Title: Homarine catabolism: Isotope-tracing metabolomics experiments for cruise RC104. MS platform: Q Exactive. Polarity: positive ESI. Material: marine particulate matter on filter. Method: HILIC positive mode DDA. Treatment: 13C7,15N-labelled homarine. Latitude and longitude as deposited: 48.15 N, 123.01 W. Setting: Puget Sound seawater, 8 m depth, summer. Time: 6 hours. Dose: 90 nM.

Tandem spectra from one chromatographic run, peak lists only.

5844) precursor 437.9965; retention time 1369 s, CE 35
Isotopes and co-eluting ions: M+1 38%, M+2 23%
(67.0501,20)
(195.0075,20)
(227.0187,20)
(227.0346,21)
(274.9602,100)
(292.2629,24)
(296.2715,26)
(305.2274,20)
(346.8936,20)
(407.7636,21)

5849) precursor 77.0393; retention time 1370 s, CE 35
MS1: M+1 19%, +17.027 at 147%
(50.0160,12)
(51.0237,88)
(61.9167,12)
(69.8986,11)
(70.9595,10)
(72.9299,11)
(77.0392,100)

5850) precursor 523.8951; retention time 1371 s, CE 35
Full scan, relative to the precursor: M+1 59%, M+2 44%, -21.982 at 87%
(133.8941,24)
(188.9210,22)
(249.0651,20)
(272.9621,100)
(292.8759,19)
(298.9416,28)
(313.3431,25)
(325.2671,20)
(447.0692,22)
(448.4806,23)

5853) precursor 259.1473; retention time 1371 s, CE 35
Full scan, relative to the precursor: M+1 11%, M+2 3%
(194.9782,15)
(212.9767,30)
(212.9888,100)
(230.9998,17)
(235.9719,13)
(235.9921,31)
(236.0049,60)
(248.9442,9)
(253.9686,14)
(254.0156,14)

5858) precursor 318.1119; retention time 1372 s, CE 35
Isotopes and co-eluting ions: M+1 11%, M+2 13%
(230.0330,14)
(248.0438,46)
(254.0332,28)
(270.0645,21)
(272.0443,15)
(272.0797,16)
(290.0905,81)
(294.9350,21)
(295.0960,81)
(313.1066,100)

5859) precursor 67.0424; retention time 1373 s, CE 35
(59.2630,100)

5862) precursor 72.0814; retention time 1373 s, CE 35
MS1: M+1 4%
(53.0393,1)
(55.0550,18)
(56.0502,1)
(57.0581,7)
(72.0815,100)

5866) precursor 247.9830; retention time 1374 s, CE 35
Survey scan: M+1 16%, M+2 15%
(136.9878,6)
(154.9981,100)
(160.0036,8)
(173.0088,36)
(178.0142,100)
(198.9879,7)
(203.9935,9)
(206.9340,10)
(218.7756,10)
(224.9436,11)

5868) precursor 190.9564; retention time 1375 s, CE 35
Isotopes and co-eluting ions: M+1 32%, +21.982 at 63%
(51.9790,4)
(116.0631,4)
(190.9563,100)

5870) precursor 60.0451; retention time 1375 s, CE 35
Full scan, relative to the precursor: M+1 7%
(60.0451,100)
(60.0815,1)

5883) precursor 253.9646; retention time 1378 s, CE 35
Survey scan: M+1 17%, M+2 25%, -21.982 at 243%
(53.0507,4)
(62.0674,4)
(75.9149,4)
(126.1367,4)
(212.9383,94)
(214.9692,4)
(230.9488,100)
(248.9465,40)
(253.9646,6)

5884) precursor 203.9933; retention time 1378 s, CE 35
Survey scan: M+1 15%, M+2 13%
(136.9875,7)
(154.9981,100)
(160.0035,5)
(173.0088,30)
(178.0142,65)
(180.9774,3)
(196.0247,4)
(198.9875,4)

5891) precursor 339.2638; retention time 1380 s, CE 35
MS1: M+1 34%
(161.0958,25)
(234.1849,29)
(266.9569,46)
(271.8593,19)
(276.1953,45)
(289.9400,26)
(290.9369,19)
(294.9116,20)
(304.9163,26)
(312.9070,100)

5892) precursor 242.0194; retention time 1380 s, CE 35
(195.9878,100)
(212.9885,23)
(213.9892,82)
(213.9985,95)
(218.9670,66)
(219.0043,50)
(231.9998,24)
(236.9680,60)
(237.0052,26)
(237.0147,28)

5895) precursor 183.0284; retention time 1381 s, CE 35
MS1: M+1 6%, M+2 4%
(118.9862,4)
(134.9990,2)
(135.9997,4)
(136.9964,81)
(153.0093,2)
(154.0102,5)
(155.0068,100)
(160.0122,30)
(178.0228,51)

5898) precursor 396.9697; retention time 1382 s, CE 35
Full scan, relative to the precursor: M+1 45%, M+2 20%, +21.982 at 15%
(55.0414,28)
(83.0084,29)
(133.9966,29)
(192.9893,91)
(210.9997,50)
(216.0058,49)
(227.0097,29)
(234.0157,36)
(326.8855,45)
(370.8989,100)

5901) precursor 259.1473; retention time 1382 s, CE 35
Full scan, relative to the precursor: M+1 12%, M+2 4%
(194.9781,18)
(209.9678,13)
(212.9761,38)
(212.9886,100)
(230.9628,12)
(230.9992,20)
(235.9918,19)
(236.0045,62)
(253.9680,12)
(253.9810,12)

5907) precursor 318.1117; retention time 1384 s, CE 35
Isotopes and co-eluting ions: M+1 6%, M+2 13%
(230.0332,14)
(248.0438,52)
(254.0332,27)
(270.0643,22)
(272.0443,15)
(272.0800,17)
(288.0750,20)
(290.0906,79)
(295.0959,71)
(313.1065,100)

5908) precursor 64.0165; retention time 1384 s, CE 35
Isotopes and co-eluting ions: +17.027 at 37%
(52.6743,89)
(53.9579,98)
(57.0053,100)
(58.8989,100)

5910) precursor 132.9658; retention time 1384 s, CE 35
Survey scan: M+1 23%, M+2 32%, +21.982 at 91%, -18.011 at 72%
(72.0813,100)
(88.0218,32)
(116.0706,30)
(132.9659,22)

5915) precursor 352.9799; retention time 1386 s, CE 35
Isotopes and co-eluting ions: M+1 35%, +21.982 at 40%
(72.9504,10)
(171.8847,10)
(192.9892,44)
(210.9998,44)
(214.1367,100)
(214.1492,23)
(216.0052,39)
(234.0164,26)
(239.0212,13)
(326.8854,18)

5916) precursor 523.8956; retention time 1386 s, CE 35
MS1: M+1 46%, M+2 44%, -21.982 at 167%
(72.9049,22)
(132.0528,21)
(170.9901,26)
(223.1843,26)
(272.9617,100)
(378.3880,23)
(386.8962,35)
(393.0408,27)
(393.2391,23)
(447.1669,23)

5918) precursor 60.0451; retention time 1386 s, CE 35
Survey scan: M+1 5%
(60.0451,100)
(60.0815,1)

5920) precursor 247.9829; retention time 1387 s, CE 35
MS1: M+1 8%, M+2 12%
(154.9981,99)
(160.0036,5)
(173.0088,33)
(178.0141,100)
(180.9773,6)
(198.9714,4)
(198.9881,7)
(203.9936,9)
(206.9339,8)
(224.9442,13)

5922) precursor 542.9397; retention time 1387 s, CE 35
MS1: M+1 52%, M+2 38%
(58.9529,24)
(61.0896,24)
(77.9019,30)
(92.1221,25)
(155.0391,33)
(291.9603,100)
(300.0614,31)
(315.0759,31)
(340.9206,51)
(491.4579,28)

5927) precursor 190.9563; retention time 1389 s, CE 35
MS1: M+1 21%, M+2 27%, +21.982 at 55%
(54.7952,3)
(72.6709,3)
(72.7521,3)
(74.7332,4)
(83.0336,3)
(95.5287,3)
(118.6674,3)
(123.6456,3)
(126.7579,3)
(190.9563,100)

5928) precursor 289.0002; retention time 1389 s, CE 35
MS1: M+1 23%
(117.0304,59)
(191.9874,67)
(192.9908,81)
(207.2438,83)
(211.0003,100)
(229.0185,78)
(280.9500,67)

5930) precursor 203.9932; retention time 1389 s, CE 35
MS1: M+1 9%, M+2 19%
(136.9875,5)
(154.9981,100)
(160.0037,3)
(173.0087,29)
(178.0141,67)
(180.9775,4)
(196.0248,4)
(198.9883,4)

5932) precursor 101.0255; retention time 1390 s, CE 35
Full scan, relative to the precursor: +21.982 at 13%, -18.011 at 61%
(56.0503,46)
(56.9649,27)
(59.0612,86)
(59.9617,29)
(72.0814,26)
(84.0687,27)
(101.0256,100)

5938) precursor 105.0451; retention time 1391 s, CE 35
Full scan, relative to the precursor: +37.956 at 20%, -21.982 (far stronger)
(64.2448,82)
(66.8452,71)
(72.5606,68)
(72.6058,100)
(72.6824,74)
(73.3902,74)
(75.3430,82)
(75.8107,70)
(76.9019,69)
(79.1385,73)

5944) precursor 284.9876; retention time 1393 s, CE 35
(91.0161,12)
(125.0286,14)
(128.9538,28)
(155.9818,17)
(173.9929,17)
(192.9896,17)
(212.9882,25)
(215.8387,100)
(250.8057,14)
(269.2144,15)

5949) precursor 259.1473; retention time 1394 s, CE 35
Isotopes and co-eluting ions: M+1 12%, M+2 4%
(194.9783,14)
(209.9678,13)
(212.9765,29)
(212.9889,100)
(216.0735,41)
(230.9993,23)
(235.9716,16)
(235.9923,22)
(236.0049,67)
(253.9690,18)

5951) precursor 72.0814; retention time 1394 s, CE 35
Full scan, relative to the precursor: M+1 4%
(55.0550,22)
(56.0501,1)
(57.0581,7)
(72.0815,100)

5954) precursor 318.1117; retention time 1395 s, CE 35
(230.0326,12)
(248.0436,44)
(254.0330,23)
(270.0646,16)
(272.0438,17)
(272.0799,16)
(288.0744,13)
(290.0904,81)
(295.0958,68)
(313.1064,100)

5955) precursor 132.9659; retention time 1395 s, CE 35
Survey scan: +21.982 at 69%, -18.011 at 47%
(59.9321,16)
(72.0814,100)
(88.0221,27)
(105.0702,24)

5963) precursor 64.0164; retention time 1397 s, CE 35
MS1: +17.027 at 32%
(51.0212,96)
(51.0226,100)
(54.6341,96)

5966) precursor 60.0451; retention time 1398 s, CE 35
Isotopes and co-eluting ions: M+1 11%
(60.0451,100)
(60.0815,1)

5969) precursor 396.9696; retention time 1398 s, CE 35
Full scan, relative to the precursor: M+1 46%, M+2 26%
(53.0758,26)
(192.9895,100)
(210.9996,39)
(216.0054,93)
(225.8357,44)
(234.0164,47)
(274.9578,36)
(326.8859,53)
(370.8997,63)

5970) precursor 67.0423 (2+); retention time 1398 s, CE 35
(57.5290,70)
(62.1424,71)
(62.1879,74)
(67.0423,100)
(70.0548,67)
(72.3115,66)
(75.1321,73)
(76.6377,77)
(81.6464,72)
(119.8081,82)

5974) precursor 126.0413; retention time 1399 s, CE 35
(85.0515,26)
(100.0247,19)
(101.0254,90)
(102.0223,84)
(103.0257,47)
(119.0357,76)
(120.0144,16)
(120.0328,59)
(121.0152,100)
(121.0361,46)

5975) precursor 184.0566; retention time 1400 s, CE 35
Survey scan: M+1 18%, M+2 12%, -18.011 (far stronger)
(117.0512,44)
(118.0352,38)
(135.0616,48)
(136.0455,44)
(137.9974,100)
(155.0070,45)
(156.0079,98)
(161.0407,90)
(179.0237,49)
(179.0514,35)

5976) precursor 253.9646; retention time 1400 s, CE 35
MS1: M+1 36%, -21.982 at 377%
(111.1068,4)
(114.8435,4)
(212.9383,96)
(215.8199,4)
(230.9487,100)
(248.9464,43)
(253.9653,8)

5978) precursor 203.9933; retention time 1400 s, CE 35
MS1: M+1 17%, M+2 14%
(136.9877,7)
(154.9982,100)
(160.0037,6)
(173.0088,29)
(178.0142,64)
(180.9776,4)
(196.0249,2)
(198.9876,6)

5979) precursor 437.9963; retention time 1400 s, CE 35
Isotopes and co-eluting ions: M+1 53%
(50.0352,7)
(69.9175,6)
(78.8762,7)
(108.0451,6)
(202.7677,7)
(203.0976,6)
(214.1390,100)
(274.9601,35)
(300.9384,8)

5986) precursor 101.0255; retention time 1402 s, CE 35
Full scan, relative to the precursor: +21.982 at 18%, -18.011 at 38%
(56.0503,18)
(59.0612,100)
(59.9618,33)
(72.0815,22)
(84.0687,26)
(101.0255,84)

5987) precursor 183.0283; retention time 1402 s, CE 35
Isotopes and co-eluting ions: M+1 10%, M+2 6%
(118.9864,3)
(134.9990,2)
(135.9998,3)
(136.9964,78)
(142.0519,2)
(153.0096,4)
(154.0101,5)
(155.0069,100)
(160.0123,29)
(178.0228,50)

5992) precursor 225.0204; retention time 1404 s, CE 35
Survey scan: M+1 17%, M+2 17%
(96.0812,7)
(134.9989,58)
(153.0094,67)
(158.0149,71)
(176.0254,100)
(179.0054,11)
(181.0309,6)
(198.9712,8)
(199.0413,9)
(208.1811,5)

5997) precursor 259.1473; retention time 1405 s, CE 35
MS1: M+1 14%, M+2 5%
(194.9785,21)
(209.9687,21)
(212.9764,43)
(212.9887,100)
(215.8344,42)
(215.8476,51)
(230.9990,28)
(235.9714,31)
(235.9926,23)
(236.0048,41)

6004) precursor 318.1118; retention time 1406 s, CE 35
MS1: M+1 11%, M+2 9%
(216.8649,15)
(230.0333,16)
(248.0438,41)
(254.0336,22)
(270.0648,19)
(272.0797,16)
(288.0752,19)
(290.0906,80)
(295.0961,73)
(313.1066,100)

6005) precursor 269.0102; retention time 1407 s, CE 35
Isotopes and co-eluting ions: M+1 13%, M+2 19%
(50.0215,7)
(95.1305,7)
(128.9536,100)
(134.9988,26)
(153.0093,29)
(158.0151,33)
(176.0254,57)
(181.0314,12)
(198.9622,8)
(199.0417,16)

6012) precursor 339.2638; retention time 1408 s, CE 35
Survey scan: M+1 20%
(146.1553,11)
(166.7909,12)
(167.9607,11)
(205.8196,11)
(227.0163,11)
(286.9059,19)
(294.9108,80)
(304.9169,20)
(312.9073,100)
(334.0367,10)

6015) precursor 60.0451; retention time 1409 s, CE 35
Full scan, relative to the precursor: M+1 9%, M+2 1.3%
(60.0451,100)
(60.0815,1)

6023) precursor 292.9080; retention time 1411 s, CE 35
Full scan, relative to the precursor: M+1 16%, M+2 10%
(128.9536,100)
(226.9364,11)
(292.9078,21)

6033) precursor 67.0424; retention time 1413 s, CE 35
(56.7419,100)
(64.4938,85)
(67.0425,100)

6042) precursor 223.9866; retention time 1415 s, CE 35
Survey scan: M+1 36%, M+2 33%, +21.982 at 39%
(134.9992,21)
(153.0097,15)
(156.9808,31)
(174.9916,73)
(176.0257,14)
(178.0047,100)
(178.0232,24)
(179.9636,21)
(197.9744,69)
(201.0212,41)

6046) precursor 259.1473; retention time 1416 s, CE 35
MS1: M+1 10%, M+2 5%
(67.0481,99)
(72.9101,100)
(83.0417,90)

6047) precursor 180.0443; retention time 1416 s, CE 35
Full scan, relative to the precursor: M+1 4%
(56.9656,9)
(97.9918,10)
(116.0023,30)
(134.0126,100)
(152.0230,22)
(153.0094,8)
(156.9807,11)
(157.0285,8)
(174.9836,20)
(174.9919,30)

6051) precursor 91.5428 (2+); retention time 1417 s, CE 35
(53.1302,21)
(61.6314,23)
(66.8235,32)
(69.6302,22)
(73.9659,22)
(75.8251,22)
(79.2313,26)
(80.0350,100)
(100.0248,60)
(118.0353,31)

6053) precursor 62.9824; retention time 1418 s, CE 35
(54.4425,1)
(62.9825,100)

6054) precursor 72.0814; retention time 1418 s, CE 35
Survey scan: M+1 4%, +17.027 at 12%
(55.0550,24)
(56.0503,1)
(57.0581,8)
(72.0815,100)

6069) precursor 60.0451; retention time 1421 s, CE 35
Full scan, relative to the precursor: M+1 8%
(60.0452,100)
(60.0815,1)

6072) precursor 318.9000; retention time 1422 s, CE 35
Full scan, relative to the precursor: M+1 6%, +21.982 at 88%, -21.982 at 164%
(128.9536,100)
(234.9178,5)
(274.9100,28)

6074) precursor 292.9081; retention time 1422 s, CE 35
(128.9536,100)
(226.9364,9)
(292.9080,21)

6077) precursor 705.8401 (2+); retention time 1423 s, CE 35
(128.9536,100)
(216.4690,6)
(216.4819,21)
(301.9986,5)
(446.8464,13)
(466.8427,93)
(488.8301,5)
(658.7755,6)
(764.7404,20)
(822.7394,13)

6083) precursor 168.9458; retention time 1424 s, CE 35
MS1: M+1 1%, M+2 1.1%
(128.9536,100)

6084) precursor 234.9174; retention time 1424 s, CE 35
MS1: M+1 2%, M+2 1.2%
(128.9536,100)

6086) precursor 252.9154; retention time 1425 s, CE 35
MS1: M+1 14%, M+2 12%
(128.9536,100)
(226.9364,20)
(234.9177,3)

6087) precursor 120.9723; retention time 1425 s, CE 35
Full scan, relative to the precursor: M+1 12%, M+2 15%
(62.9825,100)
(79.9744,8)
(94.9563,8)
(120.9726,34)

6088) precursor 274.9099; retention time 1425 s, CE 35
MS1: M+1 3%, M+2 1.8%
(128.9537,100)
(234.9179,5)
(274.9102,7)

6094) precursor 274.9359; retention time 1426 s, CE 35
(128.9536,100)
(234.9177,5)

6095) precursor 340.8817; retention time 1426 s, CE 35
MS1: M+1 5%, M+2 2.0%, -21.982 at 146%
(128.9536,100)
(234.9177,8)
(340.8818,12)

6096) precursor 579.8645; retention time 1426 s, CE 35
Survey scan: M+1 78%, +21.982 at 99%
(87.8638,14)
(110.0708,12)
(128.9538,100)
(199.1079,12)
(227.0589,19)
(287.9265,12)
(355.1058,12)
(421.4081,14)
(428.9545,11)

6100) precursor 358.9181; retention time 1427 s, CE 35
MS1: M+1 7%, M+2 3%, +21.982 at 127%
(128.9536,100)
(340.8823,3)

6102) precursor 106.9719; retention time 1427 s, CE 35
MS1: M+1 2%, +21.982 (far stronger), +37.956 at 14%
(55.5211,39)
(55.5916,40)
(64.7567,40)
(68.5160,43)
(69.4124,46)
(73.4062,40)
(83.1937,47)
(91.0549,100)

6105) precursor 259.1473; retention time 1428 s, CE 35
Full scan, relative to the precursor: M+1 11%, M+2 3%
(52.0606,100)
(61.9655,93)
(110.0101,90)
(167.8934,91)

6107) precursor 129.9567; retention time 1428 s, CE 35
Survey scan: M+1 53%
(62.9231,1)
(62.9825,17)
(66.9962,1)
(129.9570,100)

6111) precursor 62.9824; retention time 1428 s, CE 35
(59.6013,1)
(59.6268,1)
(59.6287,1)
(62.9825,100)

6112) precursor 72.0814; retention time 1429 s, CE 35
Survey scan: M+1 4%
(55.0550,22)
(56.0503,1)
(57.0581,8)
(72.0815,100)

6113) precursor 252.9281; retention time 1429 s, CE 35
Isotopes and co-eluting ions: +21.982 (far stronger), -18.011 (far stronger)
(128.9536,100)
(226.9364,16)
(234.9176,3)

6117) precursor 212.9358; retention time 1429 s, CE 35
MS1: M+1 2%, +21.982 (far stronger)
(88.0763,4)
(128.9536,100)
(168.9458,2)

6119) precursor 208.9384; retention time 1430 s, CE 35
(128.9536,100)

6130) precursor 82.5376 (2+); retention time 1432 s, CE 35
(62.0245,3)
(71.0298,100)
(71.5299,8)
(80.0350,22)
(82.5376,7)
(100.0248,7)
(118.0352,4)

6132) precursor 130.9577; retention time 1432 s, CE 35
(62.9825,15)
(80.0263,1)
(87.0921,1)
(98.1088,1)
(117.1534,1)
(122.8474,1)
(130.9579,100)

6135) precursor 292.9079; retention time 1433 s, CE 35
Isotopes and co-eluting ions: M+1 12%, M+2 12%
(128.9536,100)
(226.9364,9)
(292.9080,21)

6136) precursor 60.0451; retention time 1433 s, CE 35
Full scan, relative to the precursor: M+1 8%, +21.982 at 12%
(60.0452,100)

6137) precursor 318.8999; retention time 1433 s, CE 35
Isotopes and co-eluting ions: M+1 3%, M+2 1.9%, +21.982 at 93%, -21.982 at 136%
(128.9537,100)
(234.9179,5)
(274.9102,27)

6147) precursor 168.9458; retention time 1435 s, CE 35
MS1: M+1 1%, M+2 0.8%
(128.9536,100)

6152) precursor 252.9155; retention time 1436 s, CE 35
(128.9536,100)
(226.9364,12)
(234.9176,4)

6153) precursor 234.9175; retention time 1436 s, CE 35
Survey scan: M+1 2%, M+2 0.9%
(128.9536,100)

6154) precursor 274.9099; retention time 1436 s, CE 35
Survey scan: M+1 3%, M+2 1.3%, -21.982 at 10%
(128.9536,100)
(234.9176,6)
(274.9101,7)

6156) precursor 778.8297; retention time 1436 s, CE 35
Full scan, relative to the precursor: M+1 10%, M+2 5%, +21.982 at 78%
(128.9537,65)
(340.8818,9)
(358.8934,3)
(446.8462,33)
(464.8571,3)
(486.8389,100)
(504.8492,6)

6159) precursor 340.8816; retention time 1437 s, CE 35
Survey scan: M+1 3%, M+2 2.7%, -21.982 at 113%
(128.9536,100)
(234.9177,8)
(340.8820,11)

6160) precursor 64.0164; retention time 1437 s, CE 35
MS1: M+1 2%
(50.8952,100)
(56.6245,92)
(56.7722,95)
(57.1242,98)
(58.3950,94)
(62.2165,82)

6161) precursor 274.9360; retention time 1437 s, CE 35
(128.9537,100)
(234.9178,6)

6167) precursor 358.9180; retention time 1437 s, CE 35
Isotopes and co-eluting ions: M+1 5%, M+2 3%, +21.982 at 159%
(128.9536,100)
(340.8818,6)

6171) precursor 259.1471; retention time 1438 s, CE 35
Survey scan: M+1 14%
(72.8789,31)
(128.9538,100)
(132.8376,29)
(203.8543,33)

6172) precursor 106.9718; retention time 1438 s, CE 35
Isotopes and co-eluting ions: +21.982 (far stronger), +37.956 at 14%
(55.4649,60)
(57.2550,68)
(58.3469,60)
(61.7573,62)
(61.8221,63)
(64.3328,58)
(69.8326,64)
(77.6853,63)
(85.1614,61)
(91.0548,100)

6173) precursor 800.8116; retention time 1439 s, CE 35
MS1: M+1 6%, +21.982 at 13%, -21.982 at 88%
(128.9536,100)
(213.9366,2)
(552.8104,52)

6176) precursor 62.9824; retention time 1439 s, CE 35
(58.7711,2)
(62.9825,100)

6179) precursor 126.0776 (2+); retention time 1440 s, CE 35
(59.0611,7)
(68.0502,11)
(70.0657,5)
(85.0514,9)
(101.0257,4)
(102.0222,4)
(103.0256,4)
(109.0765,5)
(121.0152,5)
(126.0776,100)

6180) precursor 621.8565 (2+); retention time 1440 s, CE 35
(128.9536,100)
(413.8600,79)
(414.3614,4)
(552.8124,3)
(658.7744,27)
(698.7673,33)

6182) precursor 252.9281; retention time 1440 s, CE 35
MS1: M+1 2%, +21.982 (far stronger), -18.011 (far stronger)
(128.9536,100)
(226.9364,11)
(234.9177,5)

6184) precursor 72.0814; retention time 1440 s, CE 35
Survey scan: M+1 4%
(53.0393,1)
(55.0550,24)
(56.0502,1)
(57.0581,9)
(72.0815,100)

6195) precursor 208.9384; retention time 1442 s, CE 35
(128.9536,100)

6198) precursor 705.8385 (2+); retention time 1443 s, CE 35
(128.9536,72)
(446.8461,14)
(466.8426,100)
(467.3441,5)
(658.7750,7)
(764.7388,26)
(800.7604,4)
(822.7423,14)
(870.7034,4)
(888.7141,4)

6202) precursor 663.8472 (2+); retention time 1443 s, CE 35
(128.9536,74)
(446.8462,100)
(447.3483,5)
(658.7753,5)
(764.7392,27)
(800.7594,4)

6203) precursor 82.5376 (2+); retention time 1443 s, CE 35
(62.0245,3)
(71.0298,100)
(71.5300,9)
(80.0350,25)
(82.5377,7)
(100.0248,6)
(118.0352,5)

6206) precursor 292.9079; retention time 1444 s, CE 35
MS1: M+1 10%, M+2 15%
(128.9536,100)
(226.9364,8)
(292.9080,21)

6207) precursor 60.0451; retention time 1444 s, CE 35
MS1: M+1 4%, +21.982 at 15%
(60.0452,100)

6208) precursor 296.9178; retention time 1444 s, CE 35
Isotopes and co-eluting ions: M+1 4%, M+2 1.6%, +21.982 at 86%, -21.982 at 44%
(128.9537,100)
(205.9442,2)
(222.1289,6)
(234.9180,25)
(252.9283,4)

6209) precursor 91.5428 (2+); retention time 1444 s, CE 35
(72.8066,24)
(73.0848,25)
(80.0350,57)
(87.2912,24)
(89.1221,24)
(98.4376,25)
(100.0248,98)
(100.3868,23)
(113.6506,23)
(118.0352,100)

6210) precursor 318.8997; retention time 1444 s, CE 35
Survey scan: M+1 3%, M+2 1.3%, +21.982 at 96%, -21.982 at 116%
(128.9536,100)
(234.9176,6)
(274.9100,27)

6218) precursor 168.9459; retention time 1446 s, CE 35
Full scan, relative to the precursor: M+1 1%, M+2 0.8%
(128.9536,100)

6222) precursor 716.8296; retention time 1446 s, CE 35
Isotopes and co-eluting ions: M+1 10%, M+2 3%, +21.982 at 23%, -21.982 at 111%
(62.9825,2)
(128.9537,100)
(340.8821,7)
(446.8465,24)
(464.8576,2)
(486.8391,60)
(499.8287,5)
(504.8486,3)

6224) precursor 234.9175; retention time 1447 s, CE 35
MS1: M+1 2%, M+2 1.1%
(128.9537,100)

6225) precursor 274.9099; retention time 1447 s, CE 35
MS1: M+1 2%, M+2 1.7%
(128.9536,100)
(234.9178,5)
(274.9102,7)

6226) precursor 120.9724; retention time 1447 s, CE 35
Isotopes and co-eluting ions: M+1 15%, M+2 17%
(62.9825,100)
(64.9449,8)
(92.0133,8)
(120.9723,40)

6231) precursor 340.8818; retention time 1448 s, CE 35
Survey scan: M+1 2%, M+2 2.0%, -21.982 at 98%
(128.9536,100)
(234.9177,9)
(340.8819,13)
